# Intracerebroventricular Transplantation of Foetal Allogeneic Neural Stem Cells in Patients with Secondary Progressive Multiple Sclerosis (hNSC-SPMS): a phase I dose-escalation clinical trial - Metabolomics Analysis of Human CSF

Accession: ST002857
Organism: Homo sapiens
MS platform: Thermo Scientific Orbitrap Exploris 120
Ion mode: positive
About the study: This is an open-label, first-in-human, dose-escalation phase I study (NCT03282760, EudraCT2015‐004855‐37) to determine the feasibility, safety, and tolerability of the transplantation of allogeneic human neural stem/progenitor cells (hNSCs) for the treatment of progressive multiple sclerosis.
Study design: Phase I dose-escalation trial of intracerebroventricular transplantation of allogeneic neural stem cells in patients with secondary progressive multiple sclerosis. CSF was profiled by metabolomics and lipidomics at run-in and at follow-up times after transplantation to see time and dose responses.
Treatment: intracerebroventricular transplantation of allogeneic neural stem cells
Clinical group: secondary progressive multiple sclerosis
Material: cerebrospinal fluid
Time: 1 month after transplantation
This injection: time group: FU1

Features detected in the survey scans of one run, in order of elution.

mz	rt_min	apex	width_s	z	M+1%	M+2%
89.0084	0.03	3.1e5	18	-	-	-
138.4800	0.03	1.6e5	4	-	-	-
138.9801	0.03	5.4e4	4	-	-	-
119.0294	0.04	7.5e4	2	-	-	-
100.0141	0.04	2.1e5	33	-	-	-
582.2076	0.04	1.1e5	9	1	42	-
181.9882	0.04	9.2e4	11	-	-	-
114.9672	0.04	8.7e4	5	-	-	-
155.9745	0.04	7.1e4	10	-	-	-
331.9156	0.04	6.6e4	8	-	-	-
77.0011	0.04	6.5e4	5	-	-	-
113.0295	0.04	5.2e4	4	-	-	-
476.3220	0.04	5.1e4	6	-	-	-
296.5380	0.04	5.0e4	4	-	-	-
180.9898	0.05	2.5e5	6	1	21	-
167.9985	0.05	2.3e5	6	-	-	-
116.5243	0.05	1.4e5	4	-	-	-
200.0004	0.05	1.1e5	6	-	-	-
178.9907	0.05	1.0e5	15	-	-	-
456.1682	0.05	8.4e4	8	-	-	-
178.9749	0.05	8.2e4	4	-	-	-
170.4880	0.05	7.2e4	7	-	-	-
296.0379	0.05	7.0e4	5	-	-	-
78.5001	0.05	6.4e4	2	-	-	-
197.9848	0.05	5.2e4	6	-	-	-
117.5302	0.05	4.7e4	9	-	-	-
68.9935	0.05	5.6e5	4	-	-	-
112.5279	0.05	4.3e5	7	-	-	-
139.9633	0.05	3.1e5	5	-	-	-
105.5201	0.05	1.3e5	6	-	-	-
140.9618	0.05	1.3e5	6	-	-	-
157.9738	0.05	1.2e5	5	-	-	-
183.9856	0.05	9.7e4	7	-	-	-
87.5057	0.05	5.3e4	4	-	-	-
656.2266	0.05	4.7e4	6	-	-	-
88.5092	0.06	8.3e5	7	-	-	-
118.5278	0.06	8.1e5	7	-	-	-
287.8888	0.06	4.2e5	4	-	-	-
126.9721	0.06	3.5e5	6	-	-	-
109.0226	0.06	3.1e5	6	-	-	-
111.9685	0.06	2.2e5	6	-	-	-
154.9669	0.06	2.0e5	8	-	-	-
107.0199	0.06	1.4e5	7	-	-	-
305.8994	0.06	1.1e5	4	-	-	-
142.9591	0.06	1.0e5	6	-	-	-
188.0004	0.06	1.0e5	7	-	-	-
304.8916	0.06	1.0e5	7	-	-	-
98.0162	0.06	8.9e4	2	-	-	-
285.8935	0.06	6.1e4	3	-	-	-
98.0138	0.06	5.5e5	27	-	-	-
448.2906	0.06	2.4e5	8	-	-	-
119.0294	0.06	8.8e4	2	-	-	-
508.1886	0.06	8.1e4	5	1	37	-
110.5188	0.06	7.4e4	5	-	-	-
172.0055	0.06	6.9e4	6	-	-	-
125.9643	0.06	6.6e4	6	-	-	-
149.9880	0.06	6.4e4	6	-	-	-
200.9957	0.06	5.9e4	5	-	-	-
191.0012	0.06	5.6e4	5	-	-	-
99.0125	0.07	5.0e5	6	-	-	-
110.5219	0.07	4.9e5	7	-	-	-
90.0071	0.07	2.7e5	6	-	-	-
160.9644	0.07	1.6e5	6	-	-	-
108.0151	0.07	1.3e5	5	-	-	-
201.9909	0.07	1.1e5	7	-	-	-
328.9154	0.07	8.6e4	4	-	-	-
152.9949	0.07	7.9e4	6	-	-	-
235.9598	0.07	6.2e4	6	-	-	-
107.5175	0.07	5.4e4	5	-	-	-
201.9725	0.07	5.3e4	9	-	-	-
239.9953	0.07	4.7e4	7	-	-	-
195.9934	0.07	2.8e5	11	-	-	-
158.1539	0.07	2.0e5	1	-	-	-
161.9696	0.07	1.2e5	32	-	-	-
318.8866	0.07	7.4e4	4	-	-	-
101.0111	0.07	7.0e4	3	-	-	-
102.1279	0.08	2.5e5	9	-	-	-
86.0064	0.08	9.9e4	3	-	-	-
155.9936	0.08	6.6e4	7	-	-	-
181.9957	0.08	6.4e4	1	-	-	-
119.0138	0.08	5.8e4	2	-	-	-
449.2941	0.08	5.7e4	9	-	-	-
129.9790	0.08	5.1e4	8	-	-	-
105.0164	0.08	1.3e5	5	-	-	-
234.1319	0.08	5.9e4	8	-	-	-
90.5071	0.09	7.4e5	31	-	-	-
179.4932	0.09	4.7e4	10	-	-	-
165.9829	0.10	1.0e5	12	-	-	-
101.0117	0.11	8.7e4	2	-	-	-
101.0117	0.13	8.0e4	2	-	-	-
84.0809	0.16	7.1e4	33	-	-	-
88.5033	0.16	4.7e4	4	-	-	-
101.0113	0.21	9.0e4	4	-	-	-
485.8120	0.21	9.3e4	30	-	-	-
112.5197	0.22	5.7e4	2	-	-	-
261.8912	0.24	4.9e4	13	-	-	-
112.5198	0.25	7.2e4	16	-	-	-
99.0139	0.26	4.1e5	5	-	-	-
110.5219	0.30	1.2e5	2	-	-	-
291.3781	0.31	5.4e4	25	-	-	-
183.9883	0.33	4.9e4	5	-	-	-
110.5218	0.33	9.9e4	2	-	-	-
99.0138	0.35	3.0e5	1	-	-	-
99.0138	0.36	3.0e5	3	-	-	-
149.9560	0.38	2.6e5	24	-	-	-
303.8838	0.40	2.1e5	25	-	-	-
101.0117	0.42	6.8e4	4	-	-	-
99.0138	0.43	2.9e5	2	-	-	-
217.0032	0.43	4.9e4	17	-	-	-
258.8866	0.44	5.1e4	22	-	-	-
99.0138	0.45	2.7e5	1	-	-	-
99.0138	0.48	2.4e5	2	-	-	-
159.9647	0.48	1.2e5	23	-	-	-
110.5219	0.50	7.3e4	4	-	-	-
156.9660	0.50	2.1e5	25	-	-	-
236.9387	0.51	7.7e4	24	-	-	-
292.3757	0.52	1.6e5	24	-	-	-
187.9596	0.52	5.9e4	21	-	-	-
110.5217	0.52	5.6e4	1	-	-	-
255.3755	0.53	1.1e5	26	-	-	-
128.9509	0.54	1.1e5	24	-	-	-
171.9930	0.55	5.6e5	25	-	-	-
275.8888	0.55	1.5e5	25	-	-	-
266.8835	0.55	9.7e4	27	-	-	-
101.0118	0.55	6.3e4	5	-	-	-
130.9665	0.56	4.3e5	25	-	-	-
199.9879	0.56	3.8e5	24	-	-	-
204.9668	0.56	1.3e5	22	-	-	-
148.9770	0.56	4.3e5	25	-	-	-
99.0139	0.56	2.5e5	2	-	-	-
114.9717	0.56	2.2e5	25	-	-	-
90.0085	0.56	1.3e5	8	-	-	-
110.5219	0.56	6.0e4	2	-	-	-
177.9671	0.56	5.9e4	23	-	-	-
233.6179	0.58	3.6e5	2	2	23	-
82.0224	0.58	3.4e5	2	-	-	-
303.0273	0.58	8.5e4	2	-	-	-
110.5417	0.59	6.1e5	2	-	-	-
216.9506	0.59	5.1e5	2	-	-	-
280.0630	0.59	4.8e5	2	-	-	-
92.5225	0.59	3.2e5	2	-	-	-
75.0321	0.59	3.1e5	1	-	-	-
317.0724	0.59	3.1e5	2	2	50	-
284.0802	0.59	2.8e5	2	-	-	-
255.9390	0.59	2.8e5	3	-	-	-
103.5482	0.59	2.6e5	3	-	-	-
99.0337	0.59	2.4e5	2	-	-	-
136.0081	0.59	2.2e5	2	-	-	-
280.9931	0.59	1.8e5	2	-	-	-
165.0509	0.59	1.8e5	2	-	-	-
182.9623	0.59	1.8e5	1	-	-	-
281.0616	0.59	1.7e5	2	-	-	-
129.9792	0.59	1.7e5	2	-	-	-
353.9471	0.59	1.7e5	2	-	-	-
127.0028	0.59	1.4e5	2	-	-	-
206.6490	0.59	1.4e5	2	-	-	-
144.9921	0.59	1.3e5	1	-	-	-
246.9446	0.59	1.3e5	3	-	-	-
97.5339	0.59	1.1e5	2	-	-	-
270.9460	0.59	1.1e5	2	-	-	-
198.9401	0.59	1.0e5	2	-	-	-
79.5156	0.59	1.0e5	1	-	-	-
413.8703	0.59	8.2e4	2	-	-	-
296.9657	0.59	8.0e4	2	-	-	-
273.9497	0.59	7.3e4	2	-	-	-
272.9417	0.59	6.6e5	2	1	12	-
88.0233	0.59	5.3e5	2	-	-	-
284.0215	0.59	4.6e5	2	1	27	24
84.9599	0.59	4.3e5	2	-	-	-
218.1570	0.59	4.1e5	2	2	26	-
118.0351	0.59	4.0e5	2	-	-	-
423.9551	0.59	3.7e5	2	-	-	-
95.5458	0.59	3.7e5	2	-	-	-
119.0856	0.59	3.6e5	1	-	-	-
91.0236	0.59	3.3e5	2	-	-	-
103.5426	0.59	2.5e5	2	-	-	-
84.0345	0.59	2.4e5	2	-	-	-
148.0274	0.59	2.1e5	2	-	-	-
424.9561	0.59	2.1e5	2	-	-	-
97.9916	0.59	1.9e5	2	-	-	-
234.9613	0.59	1.9e5	2	-	-	-
112.0559	0.59	1.9e5	1	-	-	-
270.0310	0.59	1.9e5	2	-	-	-
231.0351	0.59	1.8e5	2	-	-	-
425.9525	0.59	1.8e5	2	-	-	-
172.0455	0.59	1.7e5	2	-	-	-
80.5321	0.59	1.6e5	3	-	-	-
111.0393	0.59	1.5e5	2	-	-	-
76.0396	0.59	1.4e5	2	-	-	-
172.0385	0.59	1.3e5	2	-	-	-
355.9800	0.59	1.3e5	2	-	-	-
259.9749	0.59	1.2e5	1	-	-	-
103.0507	0.59	1.2e5	3	-	-	-
471.2078	0.59	1.1e5	2	-	-	-
250.6120	0.59	1.0e5	2	-	-	-
201.9738	0.59	9.0e4	2	-	-	-
113.5318	0.59	8.7e4	2	-	-	-
142.0462	0.59	8.4e4	1	-	-	-
184.0455	0.59	7.9e4	1	-	-	-
399.2593	0.59	7.9e4	1	-	-	-
139.5273	0.60	7.8e5	2	-	-	-
103.0533	0.60	7.0e5	1	-	-	-
168.0506	0.60	6.5e5	2	1	19	33
71.5307	0.60	5.2e5	2	-	-	-
104.5417	0.60	4.7e5	2	-	-	-
97.5517	0.60	4.2e5	2	-	-	-
82.0395	0.60	3.8e5	2	-	-	-
309.9746	0.60	3.5e5	2	-	-	-
156.0506	0.60	3.3e5	2	-	-	-
98.0346	0.60	3.2e5	2	-	-	-
97.0546	0.60	3.0e5	2	-	-	-
243.0537	0.60	2.9e5	2	2	42	-
92.5404	0.60	2.4e5	2	-	-	-
242.6231	0.60	2.4e5	2	-	-	-
250.9605	0.60	2.3e5	2	-	-	-
90.0285	0.60	2.2e5	2	-	-	-
130.5220	0.60	2.1e5	2	-	-	-
128.5197	0.60	2.1e5	2	-	-	-
109.5608	0.60	1.9e5	2	-	-	-
92.5414	0.60	1.7e5	2	-	-	-
79.5196	0.60	1.7e5	2	-	-	-
103.5608	0.60	1.6e5	2	-	-	-
70.5142	0.60	1.6e5	2	-	-	-
269.0108	0.60	1.6e5	2	-	-	-
93.0337	0.60	1.5e5	1	-	-	-
122.5371	0.60	1.5e5	2	-	-	-
88.5210	0.60	1.4e5	2	-	-	-
304.9691	0.60	1.3e5	2	-	-	-
192.0618	0.60	1.2e5	2	-	-	-
382.9287	0.60	1.2e5	2	-	-	-
202.9707	0.60	9.9e4	2	-	-	-
136.0619	0.60	9.7e4	2	-	-	-
149.0227	0.60	8.5e4	2	-	-	-
284.0282	0.60	8.3e4	2	-	-	-
104.0534	0.60	8.3e4	2	-	-	-
72.5294	0.60	7.5e4	2	-	-	-
189.0470	0.60	7.4e4	2	-	-	-
103.5517	0.60	7.6e5	3	-	-	-
170.0410	0.60	7.4e5	2	-	-	-
261.0054	0.60	6.6e5	2	-	-	-
93.0390	0.60	3.8e5	2	-	-	-
97.0532	0.60	3.7e5	1	-	-	-
80.0344	0.60	2.9e5	2	-	-	-
219.9844	0.60	2.9e5	2	-	-	-
262.0062	0.60	2.6e5	2	-	-	-
119.0141	0.60	2.6e5	2	-	-	-
134.0450	0.60	2.2e5	2	-	-	-
263.0030	0.60	2.1e5	2	-	-	-
140.5261	0.60	2.1e5	2	-	-	-
142.0350	0.60	2.0e5	2	-	-	-
402.9362	0.60	1.9e5	2	-	-	-
400.9390	0.60	1.9e5	2	-	-	-
260.0103	0.60	1.7e5	2	-	-	-
340.9167	0.60	1.5e5	2	-	-	-
195.0615	0.60	1.4e5	2	-	-	-
147.5161	0.60	1.4e5	2	-	-	-
87.5343	0.60	1.3e5	2	-	-	-
401.9402	0.60	1.2e5	2	-	-	-
385.8755	0.60	1.2e5	2	-	-	-
140.0557	0.60	1.2e5	2	-	-	-
174.1277	0.60	1.1e5	3	-	-	-
426.9533	0.60	1.1e5	2	-	-	-
108.0734	0.60	1.0e5	1	-	-	-
120.0130	0.60	1.0e5	1	-	-	-
95.5426	0.60	9.2e4	2	-	-	-
285.0788	0.60	9.2e4	2	-	-	-
132.1020	0.60	6.0e4	2	-	-	-
244.9468	0.61	6.2e5	2	-	-	-
118.0864	0.61	5.7e5	2	-	-	-
147.0251	0.61	4.1e5	2	-	-	-
156.0142	0.61	3.2e5	2	-	-	-
124.0434	0.61	2.9e5	2	-	-	-
121.0650	0.61	2.7e5	3	-	-	-
220.9812	0.61	2.7e5	2	-	-	-
280.5630	0.61	2.5e5	2	-	-	-
125.0397	0.61	2.4e5	3	-	-	-
282.0308	0.61	2.0e5	2	-	-	-
286.0259	0.61	1.7e5	2	-	-	-
318.0713	0.61	1.7e5	2	-	-	-
78.0369	0.61	1.7e5	2	-	-	-
90.0455	0.61	1.6e5	2	-	-	-
164.0669	0.61	1.6e5	2	-	-	-
111.5581	0.61	1.5e5	2	-	-	-
91.0142	0.61	1.4e5	2	-	-	-
268.9479	0.61	1.4e5	2	-	-	-
99.0424	0.61	1.2e5	2	-	-	-
283.0263	0.61	1.2e5	2	-	-	-
184.9605	0.61	1.1e5	2	-	-	-
227.9445	0.61	1.1e5	3	-	-	-
256.0153	0.61	1.0e5	2	-	-	-
114.5585	0.61	9.8e4	2	-	-	-
197.9908	0.61	8.8e4	2	-	-	-
286.9585	0.61	4.2e5	2	-	-	-
119.0857	0.61	3.9e5	1	-	-	-
127.0391	0.61	3.7e5	2	-	-	-
130.0864	0.61	3.3e5	2	-	-	-
84.0446	0.61	3.2e5	2	-	-	-
133.0973	0.61	3.0e5	1	-	-	-
268.0143	0.61	2.0e5	2	-	-	-
140.0277	0.61	1.7e5	2	-	-	-
288.9561	0.61	1.7e5	2	-	-	-
86.9928	0.61	1.6e5	2	-	-	-
311.9720	0.61	1.6e5	1	-	-	-
143.0502	0.61	1.6e5	2	-	-	-
113.0398	0.61	1.5e5	2	-	-	-
161.0295	0.61	1.4e5	2	-	-	-
337.9695	0.61	1.4e5	2	-	-	-
327.9851	0.61	1.4e5	2	-	-	-
310.9755	0.61	1.2e5	2	-	-	-
174.0248	0.61	1.2e5	2	-	-	-
144.9568	0.61	8.8e4	1	-	-	-
249.9258	0.61	7.4e4	2	-	-	-
239.0164	0.61	6.9e4	2	-	-	-
156.0768	0.62	5.4e5	3	-	-	-
87.0806	0.62	2.2e5	3	-	-	-
287.9593	0.62	1.8e5	2	-	-	-
140.0683	0.62	7.0e5	2	-	-	-
291.9765	0.62	6.3e5	1	-	-	-
404.9229	0.62	4.1e5	1	-	-	-
472.9104	0.62	3.5e5	1	-	-	-
250.9499	0.62	4.9e5	1	1	19	27
540.8984	0.62	3.2e5	1	-	-	-
608.8857	0.62	2.5e5	1	-	-	-
358.9301	0.62	2.3e5	1	-	-	-
405.9238	0.62	1.9e5	1	-	-	-
562.8924	0.62	1.3e5	1	-	-	-
293.9739	0.62	1.2e5	1	-	-	-
237.0697	0.62	1.2e5	1	-	-	-
738.8597	0.62	9.7e4	2	-	-	-
630.8792	0.62	9.1e4	2	-	-	-
841.8440	0.62	8.6e4	1	-	-	-
590.8874	0.63	8.3e5	2	1	28	28
714.8630	0.63	5.3e5	2	2	58	-
850.8380	0.63	5.1e5	2	2	66	-
402.9025	0.63	2.9e5	2	-	-	-
177.9961	0.63	2.9e5	2	-	-	-
470.8897	0.63	2.5e5	2	-	-	-
426.9175	0.63	2.4e5	2	-	-	-
538.8775	0.63	2.2e5	2	-	-	-
728.8612	0.63	2.1e5	1	-	-	-
266.9275	0.63	2.0e5	2	-	-	-
863.8382	0.63	1.9e5	2	1	64	-
494.9050	0.63	1.7e5	1	-	-	-
674.8522	0.63	1.7e5	2	-	-	-
931.8260	0.63	1.6e5	2	-	-	-
829.3438	0.63	1.5e5	1	-	-	-
337.0750	0.63	1.5e5	4	-	-	-
284.9379	0.63	1.2e5	1	-	-	-
356.9099	0.63	7.3e5	2	-	-	-
205.9578	0.63	5.2e5	2	-	-	-
782.8505	0.63	5.1e5	2	2	65	-
817.3456	0.63	3.8e5	1	-	-	-
365.1935	0.63	3.2e5	4	-	-	-
918.8254	0.63	3.1e5	1	2	83	-
749.3579	0.63	3.1e5	1	1	41	-
334.9151	0.63	2.8e5	2	-	-	-
795.8514	0.63	2.4e5	2	1	63	-
646.8755	0.63	2.2e5	2	-	-	-
654.8643	0.63	2.0e5	1	-	-	-
742.8395	0.63	1.8e5	2	-	-	-
806.3483	0.63	1.7e5	1	-	-	-
908.3294	0.63	1.3e5	2	-	-	-
193.1311	0.63	9.6e4	4	-	-	-
757.3456	0.63	9.3e4	1	2	110	-
277.2138	0.63	8.9e4	1	-	-	-
174.0292	0.63	7.6e4	1	-	-	-
623.8792	0.64	8.4e5	1	1	25	-
952.8193	0.64	8.4e5	1	1	40	17
760.3554	0.64	6.9e5	1	1	17	-
794.3490	0.64	6.8e5	1	2	125	-
692.3680	0.64	6.4e5	1	2	69	-
197.1008	0.64	6.2e5	1	-	-	-
930.3244	0.64	3.8e5	1	2	131	-
631.8678	0.64	3.3e5	1	-	-	-
152.9472	0.64	3.2e5	2	-	-	-
964.3175	0.64	3.1e5	1	-	-	-
824.8325	0.64	2.9e5	1	-	-	-
756.8449	0.64	2.8e5	1	1	37	-
790.8385	0.64	2.3e5	1	-	-	-
722.8511	0.64	2.3e5	1	-	-	-
606.8651	0.64	2.2e5	1	-	-	-
858.8258	0.64	2.1e5	1	-	-	-
688.8578	0.64	2.0e5	1	-	-	-
892.8197	0.64	1.7e5	1	-	-	-
772.3551	0.64	1.6e5	2	-	-	-
166.0475	0.64	1.6e5	2	-	-	-
810.8272	0.64	1.2e5	1	-	-	-
942.3239	0.64	1.2e5	1	-	-	-
929.8227	0.64	8.1e5	1	1	62	-
191.0767	0.64	7.0e5	2	-	-	-
963.8164	0.64	6.9e5	1	-	-	-
767.8421	0.64	6.8e5	1	-	-	-
492.8845	0.64	6.6e5	2	-	-	-
628.8590	0.64	6.0e5	1	-	-	-
862.3367	0.64	5.9e5	1	2	112	-
828.3427	0.64	5.6e5	1	2	81	-
560.8718	0.64	5.5e5	2	-	-	-
835.8293	0.64	5.4e5	1	1	37	-
696.8465	0.64	5.2e5	1	-	-	-
896.3304	0.64	4.7e5	1	2	84	-
